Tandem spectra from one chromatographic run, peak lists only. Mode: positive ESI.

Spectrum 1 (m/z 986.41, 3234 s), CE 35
<moz>846.559 871.242 898.230 918.652 937.102 956.767 963.187 964.352 965.647 969.530</moz>
<I>37 32 32 40 42 40 43 50 100 100</I>

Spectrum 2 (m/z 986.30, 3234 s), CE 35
<moz>674.008 742.980 792.741 867.549 897.232 959.502 965.890 969.578 973.703 974.806</moz>
<I>22 11 9 47 29 27 45 100 70 10</I>

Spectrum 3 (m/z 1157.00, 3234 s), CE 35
<moz>420.419 468.075 956.674 1023.523 1116.785 1119.023 1122.916 1124.006 1124.695 1133.302</moz>
<I>18 12 12 31 25 23 44 11 18 100</I>

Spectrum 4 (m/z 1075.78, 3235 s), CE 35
<moz>487.314 576.305 725.466 754.592 792.257 795.988 1016.826 1017.500</moz>
<I>17 31 78 100 54 63 20 23</I>

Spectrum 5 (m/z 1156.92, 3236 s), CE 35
<moz>636.142 740.807 900.126 983.993</moz>
<I>26 100 20 56</I>

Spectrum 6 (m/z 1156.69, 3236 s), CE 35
<moz>366.371 658.367</moz>
<I>21 100</I>

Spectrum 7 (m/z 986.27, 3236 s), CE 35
<moz>653.581 746.034 824.332 865.288 882.636 897.641 900.473 949.930 967.201 971.062</moz>
<I>44 30 64 100 66 95 31 60 26 51</I>

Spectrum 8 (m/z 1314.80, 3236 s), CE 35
<moz>864.455 1179.257 1182.596 1238.414 1243.180 1259.057 1279.702 1294.148 1296.340 1301.622</moz>
<I>30 35 73 43 100 85 96 38 95 35</I>

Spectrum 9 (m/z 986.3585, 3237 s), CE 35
<moz>772.113 805.542 809.718 853.509 864.172 942.136 944.455 956.980 965.799 968.278</moz>
<I>58 41 28 40 37 69 28 42 100 26</I>

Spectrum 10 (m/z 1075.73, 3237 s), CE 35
<moz>685.580 791.897 882.965 915.194 928.458 1004.224 1015.644 1047.992 1058.624</moz>
<I>15 100 27 49 28 15 25 31 31</I>

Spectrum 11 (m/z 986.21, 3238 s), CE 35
<moz>719.251 897.064 903.392 941.141 941.880 949.066 963.285 965.713 969.649 970.505</moz>
<I>15 15 25 100 13 36 42 71 27 16</I>

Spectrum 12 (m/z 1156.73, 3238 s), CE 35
<moz>766.782 810.084 920.363</moz>
<I>22 100 57</I>

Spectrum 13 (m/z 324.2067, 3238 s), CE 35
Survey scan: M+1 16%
<moz>268.209</moz>
<I>100</I>

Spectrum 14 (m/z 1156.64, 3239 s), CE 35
<moz>327.919 802.093 1113.806</moz>
<I>16 4 100</I>

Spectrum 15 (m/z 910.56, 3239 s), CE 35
<moz>615.213 641.708 754.099 757.333 831.450 855.956 892.815 893.647 894.624</moz>
<I>34 21 51 24 25 15 57 100 31</I>

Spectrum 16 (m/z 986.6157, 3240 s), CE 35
<moz>678.555 719.486 793.316 826.378 887.779 900.608 965.102 965.939 969.416 971.203</moz>
<I>15 15 17 18 19 16 15 29 100 16</I>

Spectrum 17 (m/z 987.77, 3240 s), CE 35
<moz>453.967 604.650 639.494 793.521 812.815 864.698 922.157 927.000 949.351 953.268</moz>
<I>66 36 20 58 47 43 40 100 49 74</I>

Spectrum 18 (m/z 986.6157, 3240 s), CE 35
<moz>368.687 370.818 499.743 655.913 712.414 965.649</moz>
<I>6 6 91 11 31 100</I>

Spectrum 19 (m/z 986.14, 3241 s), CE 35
<moz>432.798 615.641 677.975 778.222 870.449 930.846 946.139 964.850 969.480 970.394</moz>
<I>16 24 23 18 53 20 80 19 100 58</I>

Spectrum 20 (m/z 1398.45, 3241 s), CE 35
<moz>840.577 946.285 1074.908 1230.886 1334.144 1335.585 1359.878</moz>
<I>100 45 24 16 82 45 32</I>

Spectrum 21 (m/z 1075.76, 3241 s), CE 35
<moz>750.656 825.548 899.840 900.645 1020.749 1032.020 1048.331</moz>
<I>5 44 5 15 17 6 100</I>

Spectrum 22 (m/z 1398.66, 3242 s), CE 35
<moz>723.352 778.147 1094.962 1245.371 1265.029 1265.939 1283.530 1330.805 1334.704 1343.283</moz>
<I>34 32 30 100 58 26 74 49 38 74</I>

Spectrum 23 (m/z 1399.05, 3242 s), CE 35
<moz>898.544 1099.835 1163.098 1222.850 1265.277 1266.004 1283.246 1334.616 1340.086 1346.799</moz>
<I>99 30 29 30 37 26 26 100 86 41</I>

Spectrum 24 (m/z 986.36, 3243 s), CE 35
<moz>742.682 754.408 940.455 941.552 942.927 949.564 957.232 965.096 969.578 970.865</moz>
<I>31 56 44 46 47 24 29 57 100 47</I>

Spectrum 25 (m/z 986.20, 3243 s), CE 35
<moz>683.125 879.589 895.574 903.429 929.179 938.298 943.252 944.624 965.845 966.573</moz>
<I>69 78 59 77 71 61 100 76 100 65</I>

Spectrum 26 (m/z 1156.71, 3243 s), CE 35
<moz>1108.362 1133.665 1135.320</moz>
<I>100 60 12</I>

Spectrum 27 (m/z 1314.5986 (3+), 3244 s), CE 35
<moz>1277.635 1944.841 1967.656 1979.297 1982.619 1984.777 1988.047 1994.791 1995.601 1997.369</moz>
<I>17 30 100 16 18 21 18 16 76 17</I>

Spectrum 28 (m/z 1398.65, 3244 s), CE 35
<moz>450.845 745.272 897.298 899.562 1177.515 1178.197 1282.813 1292.105 1335.849 1344.559</moz>
<I>25 37 37 25 100 80 24 41 25 32</I>

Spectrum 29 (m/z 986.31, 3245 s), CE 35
<moz>725.105 868.487 869.861 871.456 879.687 882.008 901.443 918.562 946.190 969.343</moz>
<I>82 91 100 30 97 47 34 36 54 67</I>

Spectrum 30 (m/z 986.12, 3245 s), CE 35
<moz>792.550 884.173 918.746 936.109 937.752 941.180 942.732 959.527 965.366 969.351</moz>
<I>24 32 39 36 30 48 38 38 70 100</I>

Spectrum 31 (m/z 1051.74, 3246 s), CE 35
<moz>386.298 465.895 479.405 1007.275 1009.420 1010.839 1016.975 1018.651 1036.680 1038.537</moz>
<I>7 35 7 22 38 26 28 100 17 7</I>

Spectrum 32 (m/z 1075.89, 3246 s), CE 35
<moz>682.491 700.909 857.792 865.585 869.571 981.173 1045.393</moz>
<I>12 10 61 29 28 33 100</I>

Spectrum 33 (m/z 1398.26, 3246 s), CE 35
<moz>531.128 1074.857 1077.337 1125.177 1205.658 1326.577 1334.312 1351.986 1353.330 1367.804</moz>
<I>56 29 34 41 33 24 62 100 56 31</I>

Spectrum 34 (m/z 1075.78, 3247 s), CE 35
<moz>548.934 726.094 889.558 898.722 977.677 1053.567 1056.383</moz>
<I>26 27 22 15 9 18 100</I>

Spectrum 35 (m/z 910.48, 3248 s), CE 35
<moz>740.268 759.227 778.707 788.339 835.498 870.532 891.479 892.627 893.450 896.398</moz>
<I>38 71 49 31 30 65 99 32 40 100</I>

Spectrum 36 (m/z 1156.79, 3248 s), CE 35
<moz>540.637 602.330 682.247 987.200 989.077 1007.976 1096.728 1121.484 1126.908 1137.910</moz>
<I>10 45 15 23 30 39 9 15 100 24</I>

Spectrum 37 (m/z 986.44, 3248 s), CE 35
<moz>754.150 863.970 867.680 900.370 902.475 942.379 943.155 966.045 969.449 970.067</moz>
<I>37 36 30 100 34 58 79 55 62 35</I>

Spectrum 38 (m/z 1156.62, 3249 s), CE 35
<moz>330.186 567.420 580.915 839.482 1045.599 1056.203 1068.424 1094.988 1096.481 1142.676</moz>
<I>24 20 19 44 30 93 19 34 26 100</I>

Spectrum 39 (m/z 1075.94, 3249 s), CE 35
<moz>576.621 786.419 858.525 859.349 882.507 898.567 979.815 1047.798 1057.059 1058.541</moz>
<I>11 65 12 14 12 16 11 100 19 18</I>

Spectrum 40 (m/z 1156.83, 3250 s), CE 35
<moz>503.408 730.345 898.708 917.546 1009.389 1021.107 1094.827 1096.084 1124.618 1139.638</moz>
<I>44 28 18 100 14 24 31 24 76 21</I>

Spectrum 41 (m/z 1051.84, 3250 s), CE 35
<moz>519.060 556.960 648.415 686.319 768.315 785.506 968.841 984.410 1030.821 1034.705</moz>
<I>47 28 21 32 49 22 100 59 37 35</I>

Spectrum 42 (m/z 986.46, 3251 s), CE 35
<moz>805.608 828.313 855.311 906.639 959.412 962.702 964.329 967.098 968.040 969.728</moz>
<I>20 17 27 19 100 19 43 42 31 63</I>

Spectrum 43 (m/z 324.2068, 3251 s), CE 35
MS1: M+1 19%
<moz>268.155</moz>
<I>100</I>

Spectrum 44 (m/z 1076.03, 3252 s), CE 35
<moz>518.140 800.679 898.234 1035.729 1044.489 1046.686 1050.177 1054.907 1056.425 1058.210</moz>
<I>16 13 34 47 36 35 17 100 52 44</I>

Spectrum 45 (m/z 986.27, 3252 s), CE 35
<moz>441.296 715.551 755.134 857.906 900.837 936.679 937.721 942.707 956.944 966.836</moz>
<I>26 39 36 54 26 25 47 57 100 38</I>

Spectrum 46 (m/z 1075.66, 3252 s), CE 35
<moz>388.767 727.595 898.214 944.677 970.118 1057.868</moz>
<I>80 49 10 17 9 100</I>

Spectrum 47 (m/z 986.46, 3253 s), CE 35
<moz>672.515 742.393 754.135 793.958 830.633 864.735 870.325 948.974 965.772 969.306</moz>
<I>43 54 51 46 50 46 50 57 100 69</I>

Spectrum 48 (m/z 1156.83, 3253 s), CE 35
<moz>544.043 704.212 767.180 824.364 894.583 1056.984 1096.198 1105.431 1131.754 1133.534</moz>
<I>19 19 59 21 67 57 40 26 100 16</I>

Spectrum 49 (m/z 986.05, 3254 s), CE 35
<moz>742.550 785.807 825.783 900.410 940.229 965.278 966.132 967.321 968.269 969.612</moz>
<I>31 26 34 26 33 67 100 24 46 85</I>

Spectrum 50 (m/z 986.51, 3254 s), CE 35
<moz>479.279 528.101 610.746 754.538 792.102 923.794 929.517 941.916 957.185 969.340</moz>
<I>10 14 12 17 20 12 18 55 21 100</I>

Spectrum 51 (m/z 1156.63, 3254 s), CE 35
<moz>730.761 742.567 779.857 989.226 1111.781 1138.819</moz>
<I>13 9 15 19 100 8</I>

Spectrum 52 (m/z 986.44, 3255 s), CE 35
<moz>496.087 653.650 839.100 882.036 884.614 918.556 951.998 956.999 967.639 968.967</moz>
<I>31 46 44 56 74 62 44 40 100 35</I>

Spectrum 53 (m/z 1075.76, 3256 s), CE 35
<moz>731.088 779.105 939.201 954.874 987.654 1029.977 1056.669</moz>
<I>7 23 100 29 26 19 14</I>

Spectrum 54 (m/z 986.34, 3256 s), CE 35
<moz>527.920 681.010 719.094 744.069 867.893 898.682 899.764 938.353 965.924 967.900</moz>
<I>48 46 62 61 72 37 43 75 41 100</I>

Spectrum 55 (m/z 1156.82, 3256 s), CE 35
<moz>657.319 841.123 955.748 1000.075 1039.670 1070.927 1104.696 1139.739</moz>
<I>74 56 31 11 100 81 22 12</I>

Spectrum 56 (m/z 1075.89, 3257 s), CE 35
<moz>545.952 668.384 683.635 725.198 864.617 878.838 899.670 923.014 977.862 1040.339</moz>
<I>9 19 29 13 10 14 9 10 10 100</I>

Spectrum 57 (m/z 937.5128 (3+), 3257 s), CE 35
<moz>1235.231 1929.854 1935.111 1944.411 1951.510 1952.993 1969.828 1972.629 1985.356 1996.492</moz>
<I>28 36 35 100 35 58 32 22 79 72</I>

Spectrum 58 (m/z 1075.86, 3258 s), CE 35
<moz>577.429 734.995 790.279 825.530 987.032 1002.989 1014.821 1025.141 1051.640 1057.287</moz>
<I>34 30 49 100 52 39 53 37 63 24</I>

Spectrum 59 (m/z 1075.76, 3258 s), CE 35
<moz>294.735 679.155 731.841 740.310 930.848 1017.817 1049.011 1056.113 1058.724 1064.311</moz>
<I>29 70 59 48 63 26 100 74 61 42</I>

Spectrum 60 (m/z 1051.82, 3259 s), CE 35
<moz>539.183 781.454 841.528 929.666 972.337 989.763 999.157 1014.141 1020.547 1035.426</moz>
<I>37 20 18 11 38 19 91 57 51 100</I>

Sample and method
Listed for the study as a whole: food metagenome, blank sample
Instrument: LTQ-FT (Thermo Fisher Scientific)
Sample: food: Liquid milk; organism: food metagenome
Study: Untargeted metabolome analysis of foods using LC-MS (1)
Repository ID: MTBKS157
